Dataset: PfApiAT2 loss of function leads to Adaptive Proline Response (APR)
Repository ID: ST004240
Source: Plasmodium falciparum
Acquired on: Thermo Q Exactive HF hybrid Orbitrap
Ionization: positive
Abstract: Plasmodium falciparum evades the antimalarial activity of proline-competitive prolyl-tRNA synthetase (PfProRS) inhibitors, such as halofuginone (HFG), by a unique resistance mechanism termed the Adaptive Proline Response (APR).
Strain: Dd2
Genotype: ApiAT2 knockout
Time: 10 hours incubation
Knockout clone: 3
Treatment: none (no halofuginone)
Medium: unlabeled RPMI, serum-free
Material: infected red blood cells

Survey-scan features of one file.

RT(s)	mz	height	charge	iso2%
490	321.024	2.9e5	-	-
490	152.031	2.2e6	-	-
490	268.069	2.1e6	-	-
490	84.044	1.6e6	1	-
490	289.076	1.3e6	-	-
490	252.095	8.1e5	-	-
490	305.050	7.8e5	1	-
490	297.155	2.8e5	-	-
490	186.214	2.7e5	-	-
491	151.047	2.8e6	1	-
491	167.021	8.3e5	-	-
491	317.153	3.1e5	-	-
491	338.131	3.3e5	-	-
491	148.073	2.9e5	-	-
491	88.039	4.0e5	-	-
492	205.082	2.3e6	1	-
492	316.150	1.8e6	-	-
492	71.068	1.0e6	-	-
492	227.063	6.7e5	-	-
492	187.071	5.6e5	-	-
492	186.213	3.2e5	-	-
492	290.134	3.2e5	-	-
492	186.230	3.0e5	-	-
492	191.040	3.4e6	-	-
492	130.159	3.0e6	-	-
492	207.014	2.4e6	-	-
492	127.050	4.0e5	-	-
492	217.107	3.0e5	-	-
492	222.988	9.1e5	-	-
492	182.985	5.7e5	-	-
492	83.060	3.0e5	-	-
493	141.958	7.8e5	-	-
493	116.065	1.7e6	-	-
494	365.066	5.3e5	-	-
494	465.130	4.3e5	-	-
494	313.053	1.9e6	1	-
494	275.097	4.2e5	-	-
494	344.059	3.6e5	-	-
494	156.042	3.0e5	-	-
494	328.085	7.9e5	-	-
494	250.111	3.3e5	-	-
494	158.922	2.8e5	-	-
494	434.124	2.9e6	1	-
494	191.982	1.3e6	-	-
494	412.142	7.6e5	1	-
494	450.098	5.7e5	-	-
494	164.930	4.3e5	-	-
494	329.027	3.7e5	-	-
494	381.040	3.6e5	-	-
494	583.125	3.4e5	-	-
494	444.079	3.2e5	-	-
495	154.026	1.9e6	-	-
495	293.071	3.1e5	-	-
495	117.068	2.4e6	-	-
495	146.165	9.0e5	-	-
495	80.948	6.7e5	-	-
495	355.038	5.7e5	-	-
495	217.993	4.2e5	-	-
495	180.904	3.7e5	-	-
495	315.053	3.5e5	-	-
495	178.008	2.8e5	-	-
495	120.066	2.7e5	-	-
495	571.170	7.2e5	-	-
496	249.108	2.9e6	-	-
496	118.075	2.9e6	-	-
496	177.012	3.7e5	-	-
496	142.948	1.1e6	-	-
496	271.090	8.9e5	-	-
496	118.077	8.4e5	-	-
496	139.056	6.3e5	-	-
496	225.121	5.4e5	-	-
496	236.071	4.5e5	-	-
496	354.168	4.5e5	-	-
496	279.993	3.5e5	-	-
496	227.102	3.2e5	-	-
496	163.071	3.1e5	-	-
496	71.062	2.8e5	-	-
496	241.095	4.2e5	-	-
496	258.011	3.3e5	-	-
497	116.076	3.5e6	1	-
497	284.331	1.7e6	-	-
497	368.116	1.3e6	1	-
497	116.078	1.1e6	-	-
497	385.128	1.0e6	-	-
497	505.162	7.6e5	-	-
497	217.118	7.2e5	-	-
497	118.086	5.3e5	-	-
497	123.081	4.4e5	-	-
497	354.096	3.5e5	-	-
497	384.090	3.4e5	-	-
497	232.075	2.7e5	-	-
497	231.071	2.9e6	-	-
497	186.230	2.8e5	-	-
498	83.060	3.0e5	-	-
498	440.157	3.0e5	-	-
498	263.019	3.7e5	-	-
499	234.108	5.8e5	-	-
499	439.153	1.6e6	-	-
499	417.171	6.9e5	1	-
499	130.159	3.8e6	1	-
499	186.112	1.7e6	-	-
499	188.105	1.1e6	-	-
499	165.113	5.7e5	-	-
499	647.235	5.0e5	1	-
499	186.213	3.4e5	-	-
499	100.112	2.7e5	-	-
500	225.063	2.6e6	1	10
500	455.127	1.1e6	1	-
500	471.101	4.9e5	-	-
500	125.084	4.1e5	-	-
500	83.060	3.8e5	-	-
501	118.123	5.4e5	-	-
501	248.163	3.1e6	-	-
501	206.140	1.5e6	-	-
501	123.081	4.5e5	-	-
501	306.129	3.5e5	-	-
501	103.131	2.7e5	-	-
501	146.165	7.9e5	-	-
501	393.306	5.2e5	-	-
501	130.123	2.9e5	-	-
502	104.095	4.0e5	-	-
502	190.107	1.7e6	-	-
502	186.215	3.4e5	-	-
503	186.230	3.6e5	-	-
504	293.207	1.2e6	-	-
504	248.124	1.1e6	-	-
504	186.213	5.1e5	-	-
504	114.092	5.0e5	-	-
504	167.013	3.8e5	-	-
504	133.061	3.6e5	-	-
504	213.090	3.5e5	-	-
505	207.207	1.9e6	-	-
506	239.100	3.4e5	-	-
506	102.092	2.8e5	-	-
506	329.181	8.8e5	-	-
506	423.317	8.0e5	-	-
506	103.798	2.9e5	-	-
506	302.134	2.0e6	-	-
507	90.055	5.1e5	-	-
507	234.108	2.7e5	-	-
507	154.058	1.8e6	-	-
507	218.139	1.2e6	1	-
507	133.074	4.5e5	-	-
508	318.165	1.1e6	-	-
508	365.179	3.0e5	-	-
508	170.032	3.5e6	-	-
508	136.048	1.1e6	-	-
508	186.212	4.1e5	-	-
508	343.197	2.6e6	1	-
508	172.030	3.3e5	-	-
509	414.234	6.5e5	-	-
509	152.022	4.3e5	-	-
510	161.136	3.9e6	1	-
510	253.121	9.0e5	-	-
510	72.081	3.1e5	-	-
510	124.087	3.8e6	-	-
510	291.077	7.7e5	-	-
510	70.065	6.9e5	-	-
510	146.980	5.1e5	-	-
510	156.029	4.8e5	1	-
510	235.030	2.8e5	-	-
511	170.092	5.7e5	-	-
511	214.100	3.2e5	-	-
511	214.099	2.8e5	-	-
511	114.092	2.7e5	-	-
511	105.110	2.9e6	-	-
511	213.048	8.0e5	-	-
511	186.213	4.8e5	-	-
511	83.060	3.6e5	-	-
512	218.113	3.2e5	-	-
512	173.056	8.2e5	1	-
512	144.982	1.0e6	-	-
512	70.065	6.1e5	1	-
512	100.112	3.0e5	-	-
513	102.128	2.7e6	-	-
513	72.081	3.1e5	-	-
513	124.087	3.0e6	-	-
513	182.079	7.9e5	1	-
513	198.053	2.3e6	1	-
513	219.145	1.0e6	1	-
513	118.086	9.2e5	-	-
514	75.100	1.4e6	1	-
514	102.128	2.7e6	-	-
514	123.081	6.5e5	-	-
514	83.060	3.7e5	-	-
514	216.063	3.5e5	-	-
514	72.081	3.3e5	-	-
515	186.213	4.5e5	-	-
516	102.128	2.9e6	-	-
516	203.102	8.2e5	1	-
516	239.106	1.8e6	1	-
516	261.088	3.3e5	-	-
516	146.165	2.2e6	-	-
516	173.092	2.0e6	1	-
516	100.112	2.9e5	-	-
516	126.128	2.8e5	-	-
517	118.086	1.2e6	-	-
517	163.123	5.3e5	1	-
517	186.214	4.6e5	-	-
517	270.069	2.9e5	-	-
517	72.081	2.8e5	-	-
517	248.087	1.1e6	1	-
517	146.165	1.8e6	-	-
517	140.996	4.5e5	-	-
518	184.986	1.3e6	-	-
518	161.969	4.1e5	-	-
519	143.959	9.4e5	-	-
519	255.101	5.8e5	1	-
519	145.954	3.1e5	-	-
519	186.981	5.7e5	-	-
519	139.988	4.7e5	1	43
519	276.155	4.0e5	1	-
519	140.961	3.2e5	-	-
519	187.218	2.7e5	-	-
519	335.313	1.3e6	-	-
519	143.154	4.6e5	-	-
520	128.019	3.7e6	-	-
520	75.100	1.5e6	-	-
520	359.155	5.8e5	1	-
520	124.087	2.2e6	-	-
520	112.006	7.5e5	-	-
521	262.128	3.2e6	1	1
521	144.982	9.8e5	1	-
521	70.065	5.2e5	-	-
521	262.164	4.2e5	-	-
521	83.060	3.8e5	-	-
521	440.138	3.4e5	2	-
521	153.033	2.4e6	-	-
521	123.081	7.0e5	-	-
522	146.030	8.7e5	-	-
522	116.071	3.3e6	-	-
522	102.128	3.1e6	-	-
522	130.017	2.2e6	-	-
522	192.062	1.7e6	-	-
522	82.537	1.1e6	-	-
522	72.081	3.6e5	-	-
522	94.045	9.9e5	-	-
523	70.065	3.8e5	-	-
523	265.015	2.9e6	-	-
523	112.006	2.1e6	-	-
523	94.045	1.6e6	-	-
523	152.038	1.4e6	1	-
523	82.537	1.3e6	-	-
523	82.014	1.1e6	-	-
523	268.960	9.5e5	1	32
523	267.013	7.6e5	-	-
523	223.989	7.4e5	-	-
523	202.144	7.1e5	-	-
523	179.990	5.2e5	1	-
523	291.976	5.0e5	1	43
523	171.043	4.2e5	-	-
523	170.046	3.6e5	1	-
523	193.170	3.6e5	1	-
523	72.081	3.5e5	-	-
523	165.113	3.3e5	-	-
523	152.036	3.3e6	1	-
523	116.071	2.7e6	-	-
523	146.030	1.4e6	1	18
523	301.150	8.7e5	1	-
523	141.006	2.7e5	-	-
524	118.065	7.5e5	-	-
524	153.032	3.9e6	1	4
524	169.046	2.7e6	1	-
524	124.087	2.2e6	-	-
524	111.010	1.8e6	-	-
524	82.537	1.4e6	-	-
524	100.024	5.4e5	-	-
524	123.041	4.7e5	-	-
524	218.983	4.6e5	-	-
524	286.958	2.8e5	1	42
524	146.165	1.6e6	-	-
524	266.016	7.2e5	1	16
524	95.044	3.2e5	-	-
525	100.112	3.6e5	-	-
525	203.007	6.0e5	-	-
525	129.066	3.1e5	-	-
525	111.012	4.3e5	-	-
525	72.081	3.2e5	-	-
526	129.021	1.9e6	-	-
526	176.128	2.9e6	1	-
526	214.100	3.0e5	-	-
526	285.334	2.9e5	-	-
527	102.128	2.7e6	-	-
527	186.213	5.0e5	-	-
527	269.160	3.5e5	-	-
527	116.071	2.5e6	-	-
527	118.086	1.1e6	-	-
527	186.149	2.9e5	-	-
527	72.081	2.8e5	-	-
528	166.053	4.5e5	-	-
528	186.214	4.7e5	-	-
528	75.100	1.5e6	-	-
528	196.181	6.7e5	1	-
528	70.065	3.3e5	-	-
528	530.282	2.4e6	1	5
528	146.165	1.3e6	-	-
529	226.105	7.9e5	-	-
529	384.187	7.3e5	1	-
529	145.049	3.0e5	-	-
529	257.141	3.0e5	-	-
529	167.031	3.5e5	-	-
529	242.078	3.1e5	-	-
530	256.639	1.0e6	-	-
530	186.213	5.2e5	-	-
530	214.079	3.4e5	-	-
530	70.065	3.7e5	-	-
531	263.168	6.7e5	1	-
531	124.087	1.5e6	-	-
531	74.098	3.3e5	-	-
531	72.081	2.9e5	-	-
532	143.997	7.9e5	-	-
532	70.065	3.6e5	-	-
532	84.960	1.7e6	-	-
532	83.060	4.2e5	-	-
532	284.146	2.9e5	-	-
532	368.228	6.4e5	-	-
532	353.219	5.3e5	1	-
533	143.997	1.6e6	-	-
533	252.095	1.0e6	1	-
533	168.099	6.6e5	-	-
533	70.065	4.2e5	-	-
533	100.112	3.1e5	-	-
533	72.081	2.7e5	-	-
534	148.121	3.9e5	-	-
534	148.133	3.5e5	-	-
534	109.026	3.0e5	-	-
535	102.128	2.5e6	-	-
535	122.547	2.8e5	-	-
535	244.129	9.9e5	1	-
535	72.081	3.0e5	-	-
535	144.982	8.1e5	-	-
535	186.214	4.2e5	-	-
536	152.947	5.5e5	-	-
536	441.253	1.2e6	-	-
536	104.107	3.8e6	-	-
536	143.997	2.7e6	-	-
536	75.100	1.3e6	-	-
536	208.039	5.4e5	1	-
536	185.023	5.1e5	-	-
537	84.960	3.7e6	1	-
537	232.928	3.8e5	-	-
537	100.112	3.6e5	-	-
537	214.917	3.6e5	-	-
538	156.042	8.5e5	-	-
538	72.081	3.1e5	-	-
538	116.071	1.9e6	-	-
538	124.087	1.3e6	-	-
538	177.957	3.1e5	-	-
538	184.094	4.9e5	-	-
539	102.128	2.6e6	-	-
539	248.149	6.0e5	1	-
539	138.055	1.2e6	-	-
539	213.123	9.0e5	1	-
539	193.973	2.9e5	-	-
540	102.128	2.7e6	-	-
540	70.065	3.4e5	-	-
540	156.042	1.1e6	-	-
540	72.081	3.5e5	-	-
540	116.071	1.8e6	-	-
540	119.090	1.7e6	-	-
540	200.128	3.3e5	-	-
541	104.107	3.6e6	-	-
541	214.100	3.1e5	-	-
541	138.055	2.4e6	-	-
541	124.087	1.1e6	-	-
541	485.198	6.1e5	1	-
542	189.134	8.4e5	1	-
542	72.081	2.9e5	-	-
543	186.213	4.9e5	-	-
543	118.082	4.4e5	-	-
543	132.122	9.6e5	-	-
544	258.116	4.3e5	-	-
544	146.165	3.2e6	-	-
544	118.082	6.0e5	-	-
544	515.224	5.1e5	1	-
544	72.081	3.5e5	-	-
545	118.082	1.0e6	-	-
545	139.097	4.2e5	-	-
546	118.082	1.7e6	-	-
546	74.098	4.9e5	-	-
546	72.081	3.2e5	-	-
546	202.144	2.7e5	-	-
547	273.121	3.7e5	-	-
547	243.182	3.7e5	2	-
547	309.137	2.8e5	-	-
547	142.026	1.1e6	-	-
547	303.300	4.8e5	1	-
548	177.134	3.6e6	1	-
548	235.165	1.5e6	1	-
548	158.040	3.8e5	-	-
549	157.045	2.8e5	-	-
549	164.008	2.7e5	-	-
549	149.128	2.7e5	-	-
550	255.145	5.9e5	1	-
550	400.197	3.5e5	-	-
550	265.177	9.9e5	1	-
550	186.214	4.9e5	-	-
551	72.081	3.4e5	-	-
551	214.079	3.0e5	-	-
551	119.090	3.2e6	-	-
